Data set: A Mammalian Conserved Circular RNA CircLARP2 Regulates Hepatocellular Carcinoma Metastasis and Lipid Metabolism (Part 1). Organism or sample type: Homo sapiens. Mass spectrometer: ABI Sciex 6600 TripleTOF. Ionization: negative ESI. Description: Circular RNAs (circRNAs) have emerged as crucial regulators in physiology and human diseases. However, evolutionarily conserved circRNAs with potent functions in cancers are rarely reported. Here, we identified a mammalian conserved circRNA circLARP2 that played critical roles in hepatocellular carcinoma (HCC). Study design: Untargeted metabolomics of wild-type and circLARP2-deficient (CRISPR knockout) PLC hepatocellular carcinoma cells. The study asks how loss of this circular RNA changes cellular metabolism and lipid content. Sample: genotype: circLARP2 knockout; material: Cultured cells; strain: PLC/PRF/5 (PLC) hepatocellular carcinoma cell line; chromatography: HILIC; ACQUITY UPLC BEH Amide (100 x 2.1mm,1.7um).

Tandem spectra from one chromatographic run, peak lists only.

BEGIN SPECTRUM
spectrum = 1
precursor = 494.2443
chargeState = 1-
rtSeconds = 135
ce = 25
(140.0119 41)
(174.9561 26)
(196.0382 124)
(224.0707 30)
(269.2499 328)
(289.9380 34)
(301.9018 49)
(337.3295 25)
(375.2315 29)
(404.8633 22)
(436.2849 999)
(436.3523 49)
(494.2450 218)
END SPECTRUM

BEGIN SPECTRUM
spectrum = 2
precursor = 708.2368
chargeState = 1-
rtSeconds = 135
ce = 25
(112.9850 309)
(116.8417 43)
(165.1900 50)
(304.9218 55)
(305.2422 49)
(375.2296 78)
(436.2842 999)
(504.2690 377)
(511.9153 61)
(514.0613 56)
(687.3665 51)
END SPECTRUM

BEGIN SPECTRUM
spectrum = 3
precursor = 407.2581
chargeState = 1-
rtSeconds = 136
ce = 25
(78.9583 65)
(110.9846 165)
(144.8491 9)
(167.0113 334)
(173.0854 9)
(174.9554 12)
(190.1219 8)
(239.2387 100)
(270.8854 8)
(284.1967 9)
(288.9035 20)
(338.8829 10)
(339.2035 10)
(375.2303 18)
(407.2582 999)
END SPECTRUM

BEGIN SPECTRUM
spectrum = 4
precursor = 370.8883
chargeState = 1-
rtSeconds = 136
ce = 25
(122.0403 163)
(166.9240 999)
(174.9557 383)
(216.0228 193)
(234.9122 393)
(293.2611 305)
(337.2507 492)
END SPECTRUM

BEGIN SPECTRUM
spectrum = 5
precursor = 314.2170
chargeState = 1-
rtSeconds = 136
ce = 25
(91.9990 537)
(100.9707 638)
(174.9550 682)
(178.9486 999)
(217.2081 799)
(246.0322 696)
(268.9294 603)
(304.0368 558)
END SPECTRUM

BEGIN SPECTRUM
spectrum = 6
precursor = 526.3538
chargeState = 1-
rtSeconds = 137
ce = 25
(78.9584 25)
(174.9555 61)
(217.9068 38)
(380.6696 34)
(458.2720 56)
(466.3320 999)
(480.2502 397)
END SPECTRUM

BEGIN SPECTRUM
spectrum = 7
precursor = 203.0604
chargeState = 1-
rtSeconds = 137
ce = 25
(114.9381 71)
(118.9657 86)
(156.9989 45)
(158.9969 45)
(161.0129 999)
(184.9492 21)
(201.0444 23)
(203.0604 211)
END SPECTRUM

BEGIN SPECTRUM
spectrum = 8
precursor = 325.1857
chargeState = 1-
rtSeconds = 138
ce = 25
(126.9164 28)
(174.9556 89)
(178.9483 33)
(189.0075 113)
(228.9579 34)
(325.1846 999)
END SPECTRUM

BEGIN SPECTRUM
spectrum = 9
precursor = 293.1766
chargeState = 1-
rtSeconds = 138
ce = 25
(89.0234 428)
(157.0115 440)
(158.9778 122)
(220.1467 159)
(221.1559 528)
(224.9402 181)
(236.1061 999)
(293.1797 555)
END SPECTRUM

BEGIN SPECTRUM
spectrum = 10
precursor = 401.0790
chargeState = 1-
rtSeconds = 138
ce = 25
(91.0487 123)
(112.9852 698)
(150.0606 105)
(174.9557 192)
(180.9729 245)
(213.7775 452)
(248.9078 214)
(264.9415 212)
(301.8982 112)
(313.0991 648)
(331.1102 999)
(357.0898 598)
END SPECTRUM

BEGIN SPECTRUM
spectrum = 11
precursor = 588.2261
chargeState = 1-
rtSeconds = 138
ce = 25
(159.1403 43)
(164.9267 282)
(189.2295 46)
(190.0031 75)
(223.9649 237)
(279.9901 68)
(375.2332 100)
(436.2840 133)
(462.3009 79)
(520.2380 999)
END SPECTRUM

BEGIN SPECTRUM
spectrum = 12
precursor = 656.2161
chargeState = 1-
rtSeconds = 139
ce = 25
(112.9847 170)
(164.9253 112)
(174.9570 143)
(190.0039 258)
(213.8832 417)
(375.2326 162)
(436.2866 340)
(496.6678 106)
(504.2681 118)
(520.2388 999)
(552.4732 103)
(588.2277 230)
END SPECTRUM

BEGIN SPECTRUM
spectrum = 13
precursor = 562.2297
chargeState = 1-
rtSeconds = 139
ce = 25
(101.9823 193)
(174.9554 368)
(289.9394 238)
(436.2877 999)
(494.2409 596)
(518.2390 259)
(539.8876 283)
END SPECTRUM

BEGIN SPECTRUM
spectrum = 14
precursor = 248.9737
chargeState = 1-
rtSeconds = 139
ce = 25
(112.9849 875)
(180.9118 144)
(180.9227 104)
(180.9734 24)
(248.9740 999)
END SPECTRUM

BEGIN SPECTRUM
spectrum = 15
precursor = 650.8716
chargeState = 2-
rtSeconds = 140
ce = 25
(149.3074 199)
(174.9563 364)
(194.8369 207)
(213.6820 752)
(242.9439 999)
(259.5132 236)
(301.9009 396)
(310.9323 322)
(526.9395 232)
(731.6492 244)
(892.5948 234)
END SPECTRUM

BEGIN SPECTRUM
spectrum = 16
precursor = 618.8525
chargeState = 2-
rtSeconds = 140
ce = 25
(88.7275 199)
(112.9851 204)
(175.8335 183)
(223.2241 195)
(231.9174 182)
(234.6986 178)
(253.8196 192)
(278.9155 999)
(346.9028 557)
(414.8908 524)
(436.2849 298)
(914.7805 211)
END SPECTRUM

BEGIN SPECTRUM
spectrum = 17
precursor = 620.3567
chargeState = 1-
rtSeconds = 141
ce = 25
(112.9850 999)
(179.8247 319)
(213.9803 767)
(214.0019 389)
(313.9231 289)
(372.1855 351)
END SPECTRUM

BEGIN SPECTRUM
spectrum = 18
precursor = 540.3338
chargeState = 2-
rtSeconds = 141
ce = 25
(92.6772 336)
(168.4863 319)
(174.9574 343)
(244.8455 299)
(255.2333 999)
(278.9172 390)
(410.9464 388)
(480.3110 520)
(643.5283 314)
(760.6025 285)
(1057.0469 348)
END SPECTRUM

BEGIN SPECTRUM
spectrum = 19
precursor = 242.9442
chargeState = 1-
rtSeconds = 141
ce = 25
(146.9608 260)
(174.9559 999)
END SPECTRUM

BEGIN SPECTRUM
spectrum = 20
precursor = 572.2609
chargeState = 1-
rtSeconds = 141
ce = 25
(164.9263 74)
(174.9561 91)
(196.0374 116)
(301.9070 62)
(307.2630 112)
(343.1154 50)
(436.2852 999)
END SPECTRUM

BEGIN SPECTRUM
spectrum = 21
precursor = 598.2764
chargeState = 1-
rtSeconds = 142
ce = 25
(112.9848 62)
(174.9558 94)
(196.0379 78)
(216.2345 79)
(238.1243 44)
(242.9453 74)
(462.3012 999)
(530.2791 151)
END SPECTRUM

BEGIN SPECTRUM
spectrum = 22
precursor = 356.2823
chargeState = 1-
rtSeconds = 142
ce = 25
(112.9848 141)
(116.0347 999)
(158.9777 155)
(174.9558 338)
(178.9655 101)
(181.8211 124)
(187.7798 100)
(203.9823 105)
(278.3402 107)
(288.9386 253)
(301.9041 188)
(356.2825 596)
END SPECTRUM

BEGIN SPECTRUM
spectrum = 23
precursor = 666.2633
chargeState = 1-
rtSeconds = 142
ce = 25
(112.9846 214)
(142.0326 86)
(174.9550 120)
(246.0264 81)
(283.9873 82)
(334.8429 85)
(462.3011 999)
(530.2792 187)
END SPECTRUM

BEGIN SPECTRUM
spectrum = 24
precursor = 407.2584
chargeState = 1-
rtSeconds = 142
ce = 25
(78.9581 56)
(110.9848 166)
(167.0113 347)
(189.7814 24)
(202.9197 32)
(239.2389 126)
(270.8876 43)
(375.2308 29)
(407.2582 999)
END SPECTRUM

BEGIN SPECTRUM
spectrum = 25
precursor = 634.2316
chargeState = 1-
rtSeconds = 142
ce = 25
(112.9851 322)
(171.1024 999)
(174.9557 230)
(215.9782 321)
(255.2339 418)
(302.7378 166)
(304.9158 332)
(520.2394 786)
END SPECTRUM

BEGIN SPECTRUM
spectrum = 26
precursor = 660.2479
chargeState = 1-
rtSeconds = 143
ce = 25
(78.8990 62)
(112.9851 146)
(164.9279 128)
(174.9568 118)
(213.9341 248)
(223.9648 167)
(281.2502 128)
(301.9062 134)
(304.9161 135)
(353.8303 73)
(401.2461 109)
(546.2552 999)
(569.0930 75)
(614.2446 172)
END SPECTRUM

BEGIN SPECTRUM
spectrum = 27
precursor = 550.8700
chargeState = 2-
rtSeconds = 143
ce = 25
(88.3218 105)
(134.5886 88)
(194.3091 82)
(214.3461 292)
(278.9152 999)
(346.9032 343)
(414.8907 185)
(490.3367 183)
(491.3406 201)
(754.6275 92)
(807.7744 103)
(963.5751 93)
END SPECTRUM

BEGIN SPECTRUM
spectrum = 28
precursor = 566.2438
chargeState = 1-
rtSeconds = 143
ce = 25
(112.9856 184)
(131.1036 171)
(164.9272 350)
(167.8269 143)
(202.7688 144)
(213.7742 463)
(223.9663 229)
(278.9147 185)
(281.2491 999)
(294.8871 352)
(304.9155 343)
(316.0597 155)
(506.3306 534)
(520.2339 785)
(566.2413 217)
END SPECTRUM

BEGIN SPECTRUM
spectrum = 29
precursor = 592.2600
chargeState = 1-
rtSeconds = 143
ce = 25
(98.9339 79)
(101.1168 75)
(164.9269 345)
(174.9554 183)
(223.9640 290)
(279.9923 131)
(304.9139 246)
(532.3452 130)
(546.2525 999)
(574.4745 82)
(592.2576 108)
END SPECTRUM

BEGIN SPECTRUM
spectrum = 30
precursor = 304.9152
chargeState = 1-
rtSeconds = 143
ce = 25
(146.9608 170)
(174.9560 999)
(304.9150 38)
END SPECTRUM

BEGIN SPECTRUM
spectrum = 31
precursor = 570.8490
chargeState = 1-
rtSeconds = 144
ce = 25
(96.0596 81)
(112.9846 105)
(174.9557 306)
(213.9405 311)
(224.8761 89)
(304.9146 999)
(434.8740 324)
(530.0768 107)
END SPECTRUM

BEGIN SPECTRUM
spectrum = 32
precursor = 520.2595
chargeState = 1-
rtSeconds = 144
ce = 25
(112.9849 454)
(124.9792 114)
(164.9268 323)
(180.9727 151)
(182.9209 94)
(196.0382 169)
(223.9647 190)
(248.9616 152)
(295.2650 927)
(304.9126 137)
(316.8881 271)
(462.3017 999)
END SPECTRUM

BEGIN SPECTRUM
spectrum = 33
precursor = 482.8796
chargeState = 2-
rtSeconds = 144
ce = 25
(111.5527 53)
(117.4272 45)
(214.4913 100)
(214.5152 93)
(278.9156 999)
(288.9335 50)
(346.9032 212)
(413.5323 51)
(413.6243 48)
(728.7668 64)
(848.4379 56)
(891.2432 59)
END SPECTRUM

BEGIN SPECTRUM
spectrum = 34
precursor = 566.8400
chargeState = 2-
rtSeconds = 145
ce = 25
(202.8469 233)
(214.3462 413)
(233.8641 256)
(271.3218 225)
(278.9143 501)
(281.2506 340)
(294.8853 999)
(304.9149 718)
(430.8685 285)
(431.1783 310)
(506.3311 276)
(507.3339 261)
END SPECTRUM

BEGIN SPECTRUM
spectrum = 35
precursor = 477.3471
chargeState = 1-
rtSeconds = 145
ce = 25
(78.9581 101)
(87.9514 77)
(154.0620 109)
(168.0429 117)
(213.9141 287)
(278.9146 165)
(384.2070 94)
(409.2747 232)
(477.3486 999)
END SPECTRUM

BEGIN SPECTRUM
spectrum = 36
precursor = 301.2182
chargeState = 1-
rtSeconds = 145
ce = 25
(136.9317 48)
(164.9270 999)
(174.9563 150)
(186.9395 110)
(254.9278 40)
(301.2196 114)
END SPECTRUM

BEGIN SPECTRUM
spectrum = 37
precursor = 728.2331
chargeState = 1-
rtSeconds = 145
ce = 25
(112.9850 456)
(134.0219 305)
(139.0152 301)
(144.9947 301)
(158.0747 277)
(174.9575 421)
(217.9079 328)
(304.9146 384)
(546.2516 999)
(614.2393 394)
END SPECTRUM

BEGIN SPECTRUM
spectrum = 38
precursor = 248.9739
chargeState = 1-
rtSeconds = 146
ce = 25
(112.9849 885)
(180.9118 135)
(180.9226 112)
(180.9736 25)
(248.9740 999)
END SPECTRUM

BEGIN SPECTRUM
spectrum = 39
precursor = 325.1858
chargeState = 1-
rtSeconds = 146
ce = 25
(104.9532 49)
(108.9237 78)
(126.9047 85)
(146.9612 86)
(152.0554 45)
(174.9564 120)
(188.9503 52)
(189.0084 231)
(210.9514 44)
(266.8911 81)
(279.8567 74)
(301.7562 49)
(325.1846 999)
END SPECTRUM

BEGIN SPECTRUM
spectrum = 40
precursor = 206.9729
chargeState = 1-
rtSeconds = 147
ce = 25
(118.9924 147)
(162.9827 999)
(206.9731 534)
END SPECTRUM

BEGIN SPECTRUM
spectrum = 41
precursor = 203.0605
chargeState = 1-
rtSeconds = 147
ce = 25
(114.9381 66)
(118.9656 91)
(156.9994 65)
(158.9965 28)
(161.0129 999)
(184.9497 24)
(201.0456 27)
(203.0605 206)
END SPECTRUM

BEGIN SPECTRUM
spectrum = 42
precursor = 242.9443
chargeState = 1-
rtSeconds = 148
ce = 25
(146.9608 281)
(174.9559 999)
END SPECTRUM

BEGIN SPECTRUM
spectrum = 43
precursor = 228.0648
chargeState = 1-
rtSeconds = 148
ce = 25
(78.9582 320)
(98.0241 43)
(131.9841 93)
(143.9089 47)
(159.9795 298)
(160.9761 62)
(168.0428 999)
END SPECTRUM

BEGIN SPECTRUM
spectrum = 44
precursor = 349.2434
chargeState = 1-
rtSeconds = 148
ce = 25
(96.9591 31)
(212.9317 54)
(214.7596 25)
(218.9832 42)
(223.2585 20)
(301.9020 28)
(302.9352 65)
(307.2583 24)
(320.9469 44)
(341.3618 21)
(349.2434 999)
END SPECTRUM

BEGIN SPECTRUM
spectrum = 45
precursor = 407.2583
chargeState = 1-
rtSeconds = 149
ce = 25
(78.9581 95)
(106.8636 54)
(110.9844 117)
(167.0119 354)
(174.9557 74)
(214.1203 197)
(239.2396 76)
(270.8917 98)
(288.9017 78)
(407.2588 999)
END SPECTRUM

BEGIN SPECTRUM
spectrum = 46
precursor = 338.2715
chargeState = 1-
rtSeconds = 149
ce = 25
(105.8807 55)
(325.2721 60)
(338.2717 999)
END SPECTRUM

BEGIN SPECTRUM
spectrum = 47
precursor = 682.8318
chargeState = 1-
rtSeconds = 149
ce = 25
(163.9556 646)
(269.2751 718)
(371.3930 799)
(410.8818 999)
END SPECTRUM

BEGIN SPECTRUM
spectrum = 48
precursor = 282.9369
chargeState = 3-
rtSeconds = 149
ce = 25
(95.9210 120)
(146.9608 999)
(152.9782 378)
(174.9552 258)
(214.9486 364)
(217.9008 177)
(220.5437 130)
(269.9030 117)
END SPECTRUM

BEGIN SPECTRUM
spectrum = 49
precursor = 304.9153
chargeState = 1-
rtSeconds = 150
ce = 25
(146.9608 161)
(174.9559 999)
(304.9151 32)
END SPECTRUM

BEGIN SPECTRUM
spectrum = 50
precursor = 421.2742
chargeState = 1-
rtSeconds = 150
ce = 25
(83.9471 91)
(110.9848 136)
(148.9568 466)
(167.0117 373)
(174.9557 142)
(216.9446 828)
(216.9673 123)
(253.2556 137)
(284.9333 245)
(421.2738 999)
END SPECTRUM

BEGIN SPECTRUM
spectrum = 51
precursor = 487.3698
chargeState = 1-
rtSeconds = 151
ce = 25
(123.0559 278)
(174.9557 347)
(176.1572 272)
(181.0742 330)
(213.9600 999)
(320.9532 273)
(351.8588 279)
(434.1055 299)
END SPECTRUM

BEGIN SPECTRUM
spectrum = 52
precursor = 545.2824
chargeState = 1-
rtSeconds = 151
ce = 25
(175.9408 56)
(213.8069 178)
(278.9163 206)
(408.8741 175)
(501.1994 60)
(545.2819 999)
END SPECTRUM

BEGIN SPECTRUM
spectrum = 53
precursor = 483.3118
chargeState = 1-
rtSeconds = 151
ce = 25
(91.0686 59)
(278.9159 999)
(301.9053 79)
(346.9056 125)
(415.3227 550)
(483.3112 811)
END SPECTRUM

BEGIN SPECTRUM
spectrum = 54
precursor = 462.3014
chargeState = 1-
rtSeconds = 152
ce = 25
(78.9581 60)
(140.0110 100)
(145.9031 34)
(174.9560 63)
(190.8877 33)
(196.0378 258)
(242.9429 33)
(265.2548 39)
(332.0904 28)
(384.0195 31)
(401.2476 38)
(409.1974 31)
(442.9020 28)
(462.3011 999)
END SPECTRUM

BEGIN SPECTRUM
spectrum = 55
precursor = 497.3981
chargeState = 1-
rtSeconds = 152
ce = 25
(154.1909 597)
(164.1924 599)
(170.1185 999)
(221.7451 618)
(307.7479 655)
END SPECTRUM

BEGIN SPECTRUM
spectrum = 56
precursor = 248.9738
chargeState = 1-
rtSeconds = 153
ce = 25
(112.9849 883)
(136.9320 19)
(180.9118 127)
(180.9229 106)
(180.9733 32)
(248.9741 999)
END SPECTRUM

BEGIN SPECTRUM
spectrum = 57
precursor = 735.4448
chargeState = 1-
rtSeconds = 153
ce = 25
(79.9941 77)
(84.8906 69)
(112.9841 92)
(114.0375 208)
(158.0280 134)
(174.0560 112)
(174.9563 79)
(255.1147 571)
(343.0108 81)
(519.3818 130)
(539.4228 532)
(657.4658 999)
END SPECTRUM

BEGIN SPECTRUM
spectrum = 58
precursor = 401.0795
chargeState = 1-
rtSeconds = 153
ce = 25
(76.9979 88)
(93.0133 89)
(112.9851 555)
(171.9017 86)
(174.9558 115)
(180.9722 112)
(213.8678 309)
(248.9087 181)
(248.9612 116)
(313.0992 515)
(331.1112 999)
(357.0891 705)
END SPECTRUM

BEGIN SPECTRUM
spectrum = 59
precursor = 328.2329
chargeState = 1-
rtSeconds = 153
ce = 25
(90.9323 123)
(146.9231 174)
(146.9596 93)
(174.9557 381)
(191.9463 999)
(192.9285 156)
(197.0604 190)
(217.7499 112)
(240.9980 99)
(241.0525 161)
(260.0467 128)
END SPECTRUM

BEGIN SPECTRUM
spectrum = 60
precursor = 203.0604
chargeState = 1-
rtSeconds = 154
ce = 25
(114.9377 60)
(115.9194 22)
(118.9654 67)
(156.9992 68)
(158.9968 40)
(161.0130 999)
(175.0649 21)
(184.9505 25)
(203.0607 226)
END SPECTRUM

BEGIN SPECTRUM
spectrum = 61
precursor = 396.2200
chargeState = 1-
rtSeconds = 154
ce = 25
(100.9671 599)
(114.8581 144)
(126.9046 147)
(171.0659 129)
(174.9565 358)
(191.9463 999)
(216.1293 205)
(260.0466 235)
(319.9799 120)
(328.1885 110)
(328.2342 345)
(328.9690 116)
(330.8724 125)
(396.2192 440)
END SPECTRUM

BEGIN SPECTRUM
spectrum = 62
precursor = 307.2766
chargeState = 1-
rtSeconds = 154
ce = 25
(89.1172 31)
(102.9561 595)
(111.0553 59)
(112.9849 100)
(146.9601 39)
(170.9433 39)
(174.9558 164)
(176.9602 71)
(191.9469 40)
(214.9270 77)
(216.9412 40)
(238.8764 76)
(250.2533 43)
(260.9324 108)
(278.9432 107)
(307.2770 999)
END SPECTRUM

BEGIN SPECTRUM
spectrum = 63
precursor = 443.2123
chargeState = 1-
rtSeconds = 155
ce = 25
(102.9562 521)
(174.9555 267)
(260.9647 179)
(301.9075 240)
(306.8668 297)
(307.2766 415)
(351.2669 944)
(382.3769 189)
(385.2554 309)
(397.2129 286)
(443.2128 999)
END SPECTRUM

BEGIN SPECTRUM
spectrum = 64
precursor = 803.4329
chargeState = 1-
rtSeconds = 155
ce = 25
(112.9853 517)
(144.1000 454)
(174.0559 460)
(174.9015 457)
(217.9023 507)
(355.0753 542)
(486.1618 492)
(657.4631 999)
END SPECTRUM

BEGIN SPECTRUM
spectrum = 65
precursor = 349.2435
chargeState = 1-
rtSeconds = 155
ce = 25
(75.9659 65)
(94.0413 61)
(212.9327 126)
(218.9825 125)
(290.9359 87)
(302.9369 114)
(320.9482 111)
(349.2430 999)
END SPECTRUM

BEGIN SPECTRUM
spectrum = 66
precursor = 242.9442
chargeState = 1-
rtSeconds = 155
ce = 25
(146.9608 252)
(174.9560 999)
END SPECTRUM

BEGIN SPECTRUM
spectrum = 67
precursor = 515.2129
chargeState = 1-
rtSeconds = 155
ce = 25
(112.9847 92)
(130.1446 46)
(174.9561 999)
(213.7807 47)
(213.8037 152)
(242.9441 556)
(271.8744 46)
(310.8640 57)
(310.9315 93)
(351.3307 47)
(423.2191 816)
(424.7449 52)
(469.2074 768)
(515.2166 203)
END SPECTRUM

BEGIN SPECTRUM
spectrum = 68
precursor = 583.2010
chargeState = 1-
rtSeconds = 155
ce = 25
(112.9846 141)
(174.9562 999)
(242.9442 705)
(271.7773 96)
(310.8711 97)
(310.9332 255)
(423.2211 453)
(469.2087 799)
(515.2111 474)
END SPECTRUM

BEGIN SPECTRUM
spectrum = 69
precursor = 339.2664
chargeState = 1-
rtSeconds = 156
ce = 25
(112.9846 63)
(126.9041 88)
(203.9365 63)
(288.9047 70)
(339.2687 999)
END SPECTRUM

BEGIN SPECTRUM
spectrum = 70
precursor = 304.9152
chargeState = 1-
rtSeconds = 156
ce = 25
(146.9608 178)
(174.9559 999)
(304.9148 34)
END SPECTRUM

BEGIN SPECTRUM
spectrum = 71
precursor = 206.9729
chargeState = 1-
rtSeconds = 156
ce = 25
(118.9924 135)
(162.9826 999)
(206.9731 503)
END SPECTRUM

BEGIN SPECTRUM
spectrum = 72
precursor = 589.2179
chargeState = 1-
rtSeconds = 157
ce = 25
(112.9848 999)
(170.1247 200)
(174.9542 234)
(248.9611 297)
(316.8898 317)
(351.2670 818)
(385.2571 846)
(407.2398 304)
(415.4379 230)
(453.2419 796)
(474.0490 240)
END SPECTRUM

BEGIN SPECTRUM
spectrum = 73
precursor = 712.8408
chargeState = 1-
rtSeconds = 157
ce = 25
(112.9852 208)
(117.1555 129)
(174.9554 287)
(184.1680 145)
(249.8139 150)
(304.9149 999)
(391.3093 158)
(411.9421 176)
(430.4183 165)
(553.1636 198)
END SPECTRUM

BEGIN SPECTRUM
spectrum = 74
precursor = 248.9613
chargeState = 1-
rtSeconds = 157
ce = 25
(112.9850 999)
(154.9733 21)
(180.9119 151)
(180.9231 121)
(180.9737 30)
END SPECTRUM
